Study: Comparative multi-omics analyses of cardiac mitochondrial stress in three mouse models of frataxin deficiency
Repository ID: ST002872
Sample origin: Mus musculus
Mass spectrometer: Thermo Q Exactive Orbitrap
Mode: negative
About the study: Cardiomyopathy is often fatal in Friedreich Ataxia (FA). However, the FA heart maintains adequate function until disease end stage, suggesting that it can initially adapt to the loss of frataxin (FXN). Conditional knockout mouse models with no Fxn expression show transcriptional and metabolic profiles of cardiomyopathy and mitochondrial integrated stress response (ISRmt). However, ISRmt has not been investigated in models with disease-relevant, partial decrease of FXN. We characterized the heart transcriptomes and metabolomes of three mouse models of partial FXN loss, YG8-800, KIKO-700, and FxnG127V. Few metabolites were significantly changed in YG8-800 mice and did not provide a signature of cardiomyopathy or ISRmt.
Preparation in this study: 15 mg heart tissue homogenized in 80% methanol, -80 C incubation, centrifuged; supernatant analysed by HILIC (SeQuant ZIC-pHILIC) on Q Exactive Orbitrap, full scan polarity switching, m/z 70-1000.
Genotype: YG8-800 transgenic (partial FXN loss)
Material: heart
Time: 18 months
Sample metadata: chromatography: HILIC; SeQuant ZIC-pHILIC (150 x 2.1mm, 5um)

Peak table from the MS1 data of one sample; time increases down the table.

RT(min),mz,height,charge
10.16,260.114,2.8e5,1
10.16,208.934,1.7e5,-
10.16,228.993,1.2e5,-
10.16,254.015,1.0e5,-
10.16,184.061,1.0e5,-
10.16,288.076,7.9e4,-
10.16,164.072,3.5e4,-
10.16,126.905,3.5e4,-
10.16,184.072,3.1e4,-
10.18,226.039,2.0e5,-
10.18,161.057,1.5e5,-
10.18,194.906,1.3e5,-
10.18,418.000,1.2e5,-
10.18,140.072,1.2e5,-
10.18,286.978,6.8e4,-
10.18,527.088,6.6e4,-
10.18,510.143,6.6e4,-
10.18,285.113,6.4e4,-
10.18,235.954,5.8e4,-
10.18,392.040,5.8e4,-
10.18,210.932,5.7e4,-
10.18,298.972,3.8e4,-
10.18,408.044,2.8e4,-
10.20,297.972,3.6e5,-
10.20,300.039,1.3e5,-
10.20,630.120,1.1e5,-
10.20,505.106,1.0e5,-
10.20,543.016,6.9e4,-
10.20,396.018,5.7e4,-
10.20,270.065,3.1e4,-
10.20,112.023,3.1e4,-
10.22,521.033,2.1e5,-
10.22,316.034,9.7e4,-
10.22,372.971,6.6e4,-
10.22,755.135,4.6e4,-
10.22,106.041,4.2e4,-
10.22,221.984,2.8e4,-
10.24,294.993,3.3e5,-
10.24,771.062,1.1e5,-
10.24,646.048,9.9e4,-
10.24,293.997,9.9e4,-
10.24,896.077,8.4e4,-
10.24,620.086,4.4e4,-
10.24,334.991,4.3e4,-
10.24,298.024,4.0e4,-
10.24,898.073,3.4e4,-
10.24,745.102,3.1e4,-
10.26,316.981,4.8e4,-
10.26,413.071,4.7e4,-
10.26,129.092,3.3e4,-
10.26,223.933,2.7e4,-
10.28,370.058,2.6e5,1
10.28,320.092,6.7e4,-
10.28,445.106,5.7e4,-
10.28,344.968,4.3e4,-
10.28,170.046,4.2e4,-
10.28,166.051,3.8e4,-
10.28,330.047,3.7e4,-
10.28,169.062,3.5e4,-
10.28,232.046,3.3e4,-
10.28,189.030,3.3e4,-
10.28,169.087,3.2e4,-
10.28,129.970,3.0e4,-
10.28,180.030,3.0e4,-
10.30,134.895,1.6e5,-
10.30,156.001,6.6e4,-
10.30,335.050,4.1e4,-
10.30,359.048,3.5e4,-
10.30,266.019,3.2e4,-
10.32,89.027,8.1e4,-
10.32,239.004,7.4e4,-
10.32,161.036,4.3e4,-
10.32,138.056,4.1e4,-
10.34,206.010,3.6e5,-
10.34,335.095,1.1e5,-
10.34,147.020,8.6e4,-
10.34,179.014,8.3e4,-
10.34,999.609,6.2e4,-
10.36,279.053,3.4e5,-
10.36,124.026,1.7e5,-
10.36,182.032,9.6e4,-
10.36,303.058,9.1e4,-
10.36,938.600,7.8e4,-
10.36,278.056,7.3e4,-
10.38,123.991,3.3e5,-
10.38,628.058,8.5e4,-
10.40,248.917,1.9e5,-
10.40,125.998,1.9e5,-
10.40,81.953,1.6e5,-
10.40,937.103,1.4e5,1
10.40,812.088,1.4e5,2
10.40,125.965,1.0e5,-
10.40,119.037,4.5e4,-
10.42,122.025,2.5e5,-
10.42,123.673,1.9e5,-
10.42,128.007,1.8e5,-
10.42,503.043,1.5e5,-
10.42,875.593,1.4e5,-
10.42,253.022,1.4e5,-
10.42,83.234,8.6e4,-
10.42,166.013,5.8e4,-
10.42,97.125,5.0e4,-
10.42,101.036,4.7e4,-
10.42,83.233,4.5e4,-
10.42,97.124,3.2e4,-
10.44,936.602,3.0e5,1
10.44,106.981,2.2e5,-
10.44,253.013,1.6e5,-
10.44,124.343,1.4e5,-
10.44,753.074,1.4e5,-
10.44,221.067,1.3e5,-
10.44,260.044,1.2e5,-
10.46,811.588,2.0e5,-
10.46,874.596,1.5e5,-
10.46,205.071,1.1e5,-
10.46,99.020,5.5e4,-
10.48,249.124,1.4e5,-
10.48,128.002,1.2e5,-
10.48,93.973,1.1e5,-
10.50,130.087,4.2e5,-
10.50,145.050,1.9e5,-
10.50,81.953,1.0e5,-
10.52,124.040,2.2e5,-
10.52,101.072,2.1e5,-
10.52,394.102,1.9e5,-
10.52,466.123,1.5e5,-
10.52,89.027,6.4e4,-
10.54,109.041,4.2e5,-
10.54,143.071,1.0e5,-
10.54,106.005,1.0e5,-
10.54,304.071,9.9e4,-
10.54,115.921,8.2e4,-
10.54,107.025,7.8e4,-
10.54,330.047,3.3e4,-
10.56,214.048,3.8e5,-
10.56,227.065,3.1e5,-
10.56,124.045,1.6e5,-
10.56,403.555,1.3e5,-
10.56,207.044,1.2e5,-
10.56,134.000,9.7e4,-
10.56,131.071,7.9e4,-
10.56,97.041,6.5e4,-
10.58,256.050,2.8e5,-
10.58,283.030,9.1e4,-
10.58,503.112,8.5e4,-
10.58,771.062,8.3e4,-
10.58,200.997,7.4e4,-
10.58,208.057,5.9e4,-
10.58,152.046,5.1e4,-
10.58,150.001,4.4e4,-
10.60,415.103,3.4e5,1
10.60,145.109,2.6e5,-
10.60,272.089,2.6e5,-
10.60,521.033,2.4e5,-
10.60,313.113,1.9e5,-
10.60,378.097,1.3e5,-
10.60,273.000,1.1e5,-
10.60,646.048,1.0e5,-
10.60,286.978,8.9e4,-
10.60,396.018,8.8e4,-
10.60,413.134,8.5e4,-
10.60,896.077,6.4e4,-
10.60,182.986,5.6e4,-
10.60,167.044,5.1e4,-
10.60,217.003,4.8e4,-
10.60,244.987,4.6e4,-
10.60,316.097,3.9e4,-
10.60,138.031,3.4e4,-
10.62,418.001,1.2e5,-
10.62,290.088,1.1e5,-
10.62,228.099,1.0e5,-
10.62,654.086,9.0e4,-
10.62,439.055,7.5e4,-
10.62,632.104,5.9e4,-
10.62,482.193,3.8e4,-
10.62,391.021,3.7e4,-
10.64,433.113,1.4e5,-
10.64,288.120,1.4e5,-
10.64,529.071,1.1e5,-
10.64,543.016,5.8e4,-
10.64,489.193,5.6e4,-
10.64,215.056,5.3e4,-
10.64,205.017,4.2e4,-
10.64,379.135,3.9e4,-
10.64,182.046,3.7e4,-
10.64,146.013,3.5e4,-
10.64,89.002,3.3e4,-
10.66,173.082,1.6e5,-
10.66,203.020,1.2e5,-
10.66,404.057,1.0e5,-
10.66,583.088,8.5e4,-
10.66,319.027,6.5e4,-
10.66,357.178,5.3e4,-
10.66,152.002,5.0e4,-
10.66,164.994,4.9e4,-
10.66,316.981,4.5e4,-
10.66,168.030,4.3e4,-
10.66,121.972,3.9e4,-
10.66,134.025,3.7e4,-
10.66,456.087,3.7e4,-
10.66,112.023,3.1e4,-
10.66,125.900,3.0e4,-
10.66,137.011,3.0e4,-
10.66,271.105,2.8e4,-
10.66,177.048,2.7e4,-
10.68,297.972,2.9e5,-
10.68,324.016,9.1e4,-
10.68,156.001,7.7e4,-
10.68,494.058,5.1e4,-
10.68,328.963,4.3e4,-
10.68,350.017,3.5e4,-
10.68,87.045,3.0e4,-
10.70,432.129,3.8e5,1
10.70,343.124,3.7e5,1
10.70,181.966,3.5e5,-
10.70,194.906,1.6e5,-
10.70,372.971,1.2e5,-
10.70,150.991,5.1e4,-
10.70,406.120,3.8e4,-
10.70,232.046,3.3e4,-
10.70,345.998,3.3e4,-
10.70,177.032,3.1e4,-
10.70,119.030,3.1e4,-
10.70,697.094,3.1e4,-
10.70,149.988,2.9e4,-
10.72,122.976,3.9e5,-
10.72,458.073,3.5e5,1
10.72,135.971,3.0e5,-
10.72,80.965,2.1e5,-
10.72,105.960,1.8e5,-
10.72,455.108,8.6e4,-
10.72,291.044,6.3e4,-
10.72,284.941,4.4e4,-
10.72,116.935,3.8e4,-
10.72,403.146,3.7e4,-
10.72,122.033,3.4e4,-
10.72,168.989,3.2e4,-
10.72,371.974,3.1e4,-
10.72,139.999,3.1e4,-
10.72,116.983,2.8e4,-
10.74,166.029,3.7e5,-
10.74,184.061,1.8e5,-
10.74,183.963,1.3e5,-
10.74,189.005,9.3e4,-
10.74,334.991,4.7e4,-
10.74,278.043,4.2e4,-
10.74,126.905,4.2e4,-
10.74,535.151,3.5e4,-
10.74,912.131,3.3e4,-
10.74,169.062,3.2e4,-
10.76,136.892,3.3e5,-
10.76,140.072,2.3e5,-
10.76,140.986,1.4e5,-
10.76,137.987,1.1e5,-
10.76,809.098,1.1e5,-
10.76,293.997,1.1e5,-
10.76,390.981,1.0e5,-
10.76,138.971,8.3e4,-
10.76,210.044,7.8e4,-
10.76,239.003,6.7e4,-
10.76,131.041,5.5e4,-
10.76,157.062,5.3e4,-
10.76,350.114,4.8e4,-
10.76,201.052,4.8e4,-
10.76,370.030,4.3e4,-
10.76,138.031,4.2e4,-
10.76,134.865,4.2e4,-
10.76,344.075,4.1e4,-
10.76,330.919,3.3e4,-
10.76,154.037,2.9e4,-
10.78,173.009,3.5e5,-
10.78,170.997,3.3e5,-
10.78,159.041,3.2e5,-
10.78,88.988,7.3e4,-
10.78,132.900,6.0e4,-
10.78,137.892,4.9e4,-
10.78,354.956,4.9e4,-
10.78,160.025,4.5e4,-
10.78,376.082,2.9e4,-
10.80,115.004,4.2e5,-
10.80,146.046,3.6e5,-
10.80,276.978,2.9e5,-
10.80,132.954,2.8e5,-
10.80,300.039,1.7e5,-
10.80,425.049,9.1e4,-
10.80,423.051,9.0e4,-
10.80,118.918,9.0e4,-
10.80,136.991,7.3e4,-
10.80,387.041,5.0e4,-
10.80,399.027,4.6e4,-
10.80,187.061,4.6e4,-
10.80,203.056,3.7e4,-
10.80,176.981,3.1e4,-
10.82,99.009,3.4e5,-
10.82,192.023,3.2e5,-
10.82,160.061,2.8e5,-
10.82,245.114,1.5e5,-
10.82,201.077,1.4e5,-
10.82,305.099,1.1e5,-
10.82,273.109,8.0e4,-
10.82,174.041,7.7e4,-
10.82,141.019,6.2e4,-
10.82,242.103,5.7e4,-
10.82,228.009,5.7e4,-
10.82,210.972,5.3e4,-
10.82,258.968,5.0e4,-
10.82,138.982,3.5e4,-
10.84,321.049,3.6e5,-
10.84,275.054,3.4e5,-
10.84,166.975,3.2e5,-
10.84,264.109,1.8e5,-
10.84,258.065,1.8e5,-
10.84,226.012,1.4e5,-
10.84,186.052,1.4e5,-
10.84,169.020,1.3e5,-
10.84,432.118,9.9e4,-
10.84,132.043,8.7e4,-
10.84,300.085,8.3e4,-
10.84,302.082,7.2e4,-
10.84,344.094,5.5e4,-
10.84,229.072,5.2e4,-
10.84,323.109,4.3e4,-
10.84,178.051,4.1e4,-
10.86,231.099,3.8e5,-
10.86,116.046,3.2e5,-
10.86,229.083,3.0e5,-
10.86,246.057,3.0e5,-
10.86,92.928,2.9e5,-
10.86,720.061,2.9e5,1
10.86,209.934,2.7e5,-
10.86,73.570,2.5e5,-
10.86,77.567,2.3e5,-
10.86,260.089,2.2e5,-
10.86,176.056,1.9e5,-
10.86,94.925,1.8e5,-
10.86,152.023,1.7e5,-
10.86,174.947,1.5e5,-
10.86,172.958,1.3e5,-
10.86,270.065,1.2e5,-
10.86,244.023,1.2e5,-
10.86,286.912,1.1e5,-
10.86,73.569,1.1e5,-
10.86,542.070,1.1e5,-
10.86,277.051,1.1e5,-
10.86,77.566,1.0e5,-
10.86,211.931,1.0e5,-
10.86,198.054,9.8e4,-
10.86,212.928,9.4e4,-
10.86,362.103,9.4e4,-
10.86,317.064,8.6e4,-
10.86,213.017,8.2e4,-
10.86,130.015,7.5e4,-
10.86,288.909,7.1e4,-
10.86,132.030,6.4e4,-
10.86,417.180,5.1e4,-
10.88,423.033,1.6e5,-
10.88,469.123,1.4e5,-
10.88,135.895,1.2e5,-
10.88,347.075,1.2e5,-
10.88,217.083,1.2e5,-
10.88,125.000,1.1e5,-
10.88,185.012,9.9e4,-
10.88,147.041,9.6e4,-
10.88,116.972,9.5e4,-
10.88,248.054,9.4e4,-
10.88,174.964,8.7e4,-
10.88,135.945,8.6e4,-
10.88,169.098,8.4e4,-
10.88,203.092,8.0e4,-
10.88,243.099,7.3e4,-
10.88,376.101,7.3e4,-
10.88,246.978,7.3e4,-
10.88,334.054,6.9e4,-
10.88,601.078,6.7e4,-
10.88,140.976,6.4e4,-
10.88,142.973,5.8e4,-
10.88,182.022,5.4e4,-
10.88,426.022,5.0e4,-
10.88,73.681,4.6e4,-
10.88,72.943,4.6e4,-
10.88,205.046,4.2e4,-
10.88,232.924,4.0e4,-
10.88,210.034,3.7e4,-
10.88,307.080,3.2e4,-
10.90,183.035,4.1e5,-
10.90,112.999,3.8e5,-
10.90,124.991,3.4e5,-
10.90,79.957,3.4e5,-
10.90,237.124,3.2e5,-
10.90,133.014,3.0e5,-
10.90,152.872,2.3e5,-
10.90,169.834,1.9e5,-
10.90,305.064,1.8e5,-
10.90,154.869,1.8e5,-
10.90,94.990,1.8e5,-
10.90,339.063,1.5e5,-
10.90,224.988,1.5e5,-
10.90,208.986,1.1e5,-
10.90,337.054,9.6e4,-
10.90,206.030,9.3e4,-
